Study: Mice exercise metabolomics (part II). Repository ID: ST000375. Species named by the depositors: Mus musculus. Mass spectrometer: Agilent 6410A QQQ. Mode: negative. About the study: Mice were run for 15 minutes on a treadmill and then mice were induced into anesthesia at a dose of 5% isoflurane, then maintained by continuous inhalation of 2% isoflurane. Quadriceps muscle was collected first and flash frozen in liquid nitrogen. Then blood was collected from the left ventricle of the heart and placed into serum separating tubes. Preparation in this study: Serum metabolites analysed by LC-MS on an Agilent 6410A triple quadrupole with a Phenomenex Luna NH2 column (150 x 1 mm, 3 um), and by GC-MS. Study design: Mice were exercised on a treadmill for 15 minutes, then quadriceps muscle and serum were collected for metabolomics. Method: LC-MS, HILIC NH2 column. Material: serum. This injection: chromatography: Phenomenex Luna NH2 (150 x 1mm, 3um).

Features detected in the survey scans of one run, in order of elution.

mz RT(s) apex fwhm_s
155.951 1470 1.6e3 133
208.075 1470 1.1e3 32
177.043 1470 9.5e2 26
578.818 1471 1.1e3 101
318.888 1471 1.0e3 33
143.110 1471 9.3e2 40
332.918 1472 1.7e3 22
518.852 1472 1.2e3 40
442.871 1472 1.2e3 199
370.874 1472 1.1e3 22
441.877 1472 7.2e2 20
276.937 1473 1.7e3 20
313.911 1473 1.6e3 32
534.811 1475 1.6e3 126
176.047 1475 1.2e3 11
248.975 1475 1.2e3 13
115.079 1475 8.4e2 57
325.021 1475 8.2e2 32
211.935 1475 7.9e2 11
297.825 1476 1.4e3 39
199.807 1476 1.2e3 16
285.103 1476 1.0e3 16
289.914 1476 1.0e3 35
255.828 1476 9.5e2 7
489.276 1476 7.3e2 10
261.063 1477 9.9e2 28
293.892 1477 8.4e2 13
209.937 1478 2.0e3 53
332.920 1478 1.6e3 9
195.815 1478 1.5e3 43
214.917 1479 2.0e3 31
162.844 1479 1.2e3 29
193.057 1479 7.9e2 16
171.141 1480 7.2e2 46
276.932 1482 1.3e3 13
261.059 1483 1.1e3 22
331.920 1484 1.1e3 27
997.014 1484 9.6e2 92
476.843 1484 8.1e2 53
255.824 1485 1.2e3 19
